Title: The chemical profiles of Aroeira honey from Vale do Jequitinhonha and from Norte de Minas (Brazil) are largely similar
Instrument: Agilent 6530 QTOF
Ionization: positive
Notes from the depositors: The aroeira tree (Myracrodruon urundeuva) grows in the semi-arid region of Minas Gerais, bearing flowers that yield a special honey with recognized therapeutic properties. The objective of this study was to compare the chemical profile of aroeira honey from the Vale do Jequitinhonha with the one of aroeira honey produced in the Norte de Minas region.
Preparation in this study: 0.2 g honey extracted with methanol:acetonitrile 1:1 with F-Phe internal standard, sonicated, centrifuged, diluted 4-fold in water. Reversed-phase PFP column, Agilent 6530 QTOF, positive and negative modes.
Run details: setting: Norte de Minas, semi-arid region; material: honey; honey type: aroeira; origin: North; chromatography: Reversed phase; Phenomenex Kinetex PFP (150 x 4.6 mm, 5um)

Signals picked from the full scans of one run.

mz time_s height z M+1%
1036.305 158 1.1e4 1 58
1020.326 158 6.1e3 1 63
1280.399 158 4.8e3 2 97
1037.811 158 3.9e3 - -
776.235 159 3.8e4 2 52
543.132 159 2.0e4 1 21
784.221 159 1.1e4 2 71
782.292 159 1.0e4 1 31
768.245 159 8.4e3 1 39
1031.325 159 7.7e3 1 48
527.159 159 3.8e5 1 19
524.150 159 3.0e4 2 46
1109.344 159 1.1e4 2 95
296.126 159 8.5e3 1 20
1117.332 159 4.9e3 2 80
857.260 160 1.5e4 2 70
1190.371 160 6.4e3 2 92
248.113 160 4.5e3 - -
689.212 160 9.1e4 1 29
381.080 160 1.8e4 - -
938.287 160 8.2e3 2 77
865.247 160 6.2e3 2 65
705.185 160 5.3e3 1 34
605.176 161 1.9e4 2 41
353.092 161 1.7e4 2 28
851.264 161 1.5e4 1 40
497.149 161 1.3e4 1 21
335.095 161 8.5e3 1 12
686.203 161 7.5e3 2 65
439.142 161 4.9e3 - -
349.112 161 4.2e3 - -
613.163 161 4.1e3 2 48
168.066 161 1.9e4 - -
216.124 161 8.6e3 - -
434.119 161 4.9e3 2 29
435.133 161 4.3e3 2 52
1019.312 161 3.9e3 2 88
378.177 161 3.7e3 - -
559.096 162 6.5e3 1 26
326.135 162 4.5e3 - -
138.055 162 7.4e5 1 8
272.066 162 3.0e4 2 21
128.071 162 1.4e4 - -
160.037 162 1.1e4 - -
263.060 162 5.9e3 2 28
146.118 162 5.5e3 - -
664.205 162 4.0e3 - -
260.113 163 3.1e5 1 12
278.124 163 9.6e4 1 13
162.112 163 3.4e4 1 10
443.124 163 2.1e4 2 34
277.001 163 6.2e3 1 18
116.047 163 5.6e3 - -
349.071 163 5.4e3 1 19
547.144 163 5.0e3 - -
169.008 163 4.5e3 - -
247.040 163 4.4e3 - -
130.086 163 4.2e3 - -
191.039 163 1.7e4 2 17
242.103 163 1.7e4 1 14
362.097 163 1.7e4 2 30
232.121 163 1.4e4 - -
214.108 163 9.6e3 - -
300.107 163 8.5e3 1 19
106.065 163 5.0e3 - -
281.071 164 1.3e4 - -
182.034 164 8.8e3 2 14
157.008 164 6.9e3 - -
216.979 164 5.4e3 - -
707.220 164 4.0e3 1 24
365.106 164 4.1e5 1 13
170.997 164 7.9e3 - -
259.040 164 5.1e3 - -
143.019 164 4.2e3 - -
203.053 165 4.5e4 1 9
200.045 165 8.7e3 2 19
385.092 165 6.0e3 1 14
155.020 165 5.5e3 - -
186.969 165 7.2e3 - -
201.007 165 5.2e3 - -
174.969 165 4.4e3 - -
158.997 166 6.7e3 - -
126.948 167 3.9e3 - -
292.139 168 5.0e3 - -
112.050 168 4.5e3 - -
111.044 169 7.1e3 - -
111.046 169 6.9e3 - -
187.018 169 4.1e3 - -
233.063 170 4.0e4 1 8
296.077 170 4.3e3 - -
115.039 171 6.2e3 - -
215.050 171 3.9e3 - -
321.116 171 5.0e3 - -
125.071 171 4.0e3 - -
395.116 172 2.2e4 1 19
217.069 172 5.6e3 - -
422.166 172 4.3e3 1 21
110.976 173 1.2e4 - -
435.058 173 5.4e3 - -
232.128 173 4.6e3 - -
379.121 173 2.9e4 1 16
363.090 173 1.3e4 1 14
440.176 173 1.2e4 1 20
497.147 173 1.0e4 - -
270.967 174 5.0e3 - -
497.058 174 3.7e3 - -
541.174 174 5.9e3 1 23
291.106 175 4.3e3 - -
236.149 175 4.9e3 - -
347.095 176 3.1e4 1 13
108.045 176 8.9e3 - -
349.110 176 4.6e3 - -
106.066 176 6.2e3 1 16
144.102 177 1.1e4 1 10
345.080 178 8.9e3 1 14
316.995 180 4.2e3 1 15
317.085 182 3.8e3 - -
317.121 182 6.9e3 - -
321.116 182 4.9e3 1 19
172.097 183 4.2e3 1 17
130.087 186 1.1e4 - -
265.024 186 3.8e3 - -
136.062 187 5.7e4 1 8
119.036 187 7.1e3 - -
314.085 187 6.1e3 1 17
407.116 187 4.4e3 - -
217.128 187 3.9e3 - -
245.064 187 6.3e3 1 14
262.129 188 1.5e5 1 13
302.124 188 7.8e3 - -
234.136 188 5.2e3 - -
280.140 189 2.2e4 1 13
216.124 189 1.5e4 - -
244.118 189 1.1e4 1 16
275.074 190 7.2e3 - -
106.066 190 6.6e3 - -
123.056 190 6.0e3 - -
218.139 192 1.2e4 1 16
124.040 192 4.5e3 - -
144.102 197 2.5e4 1 9
106.066 198 6.1e3 - -
245.064 201 1.0e4 1 11
236.150 202 5.1e4 1 12
128.071 202 1.8e4 1 11
218.139 202 2.0e5 1 11
383.145 202 1.4e4 1 21
398.203 202 9.6e3 1 24
124.040 202 8.9e3 - -
399.140 202 7.3e3 - -
407.116 202 6.9e3 1 21
442.192 202 6.5e3 - -
294.102 202 6.2e3 - -
200.128 202 4.0e3 - -
437.128 202 3.7e3 - -
314.085 203 5.8e4 1 13
238.072 203 1.9e4 - -
130.050 203 1.5e4 - -
256.082 203 1.3e4 1 15
303.069 203 1.2e4 1 13
274.093 203 1.0e4 - -
226.071 203 5.2e3 - -
110.061 203 5.1e3 - -
363.090 203 5.1e3 - -
296.074 203 4.1e3 - -
476.138 203 3.9e3 1 28
338.124 204 2.1e4 1 19
329.085 204 1.2e4 1 16
106.066 208 5.1e3 - -
381.145 212 5.9e3 - -
106.066 214 5.0e3 - -
338.124 235 9.8e3 1 24
268.105 257 8.5e3 - -
136.062 259 1.3e4 - -
121.051 274 1.1e4 - -
136.062 281 2.2e4 - -
268.104 282 1.1e4 1 15
277.148 287 4.4e3 - -
326.124 288 4.2e4 - -
344.135 290 1.7e4 1 21
327.128 290 1.0e4 - -
146.060 293 2.3e4 1 11
147.044 300 1.3e4 1 15
165.055 301 2.4e4 1 11
119.050 301 2.1e4 - -
121.059 301 7.2e3 - -
136.076 301 9.3e4 1 10
123.045 301 5.8e4 1 8
182.082 302 6.0e3 1 12
294.155 307 6.2e3 - -
276.145 308 2.5e4 - -
136.931 313 1.0e4 - -
923.014 315 7.4e3 1 19
106.066 315 7.0e3 - -
116.977 315 4.8e3 - -
146.061 326 3.6e4 1 12
118.920 326 8.2e3 - -
338.124 329 8.3e3 1 22
149.024 330 7.1e4 1 9
413.267 330 7.1e3 - -
301.142 330 4.2e4 1 19
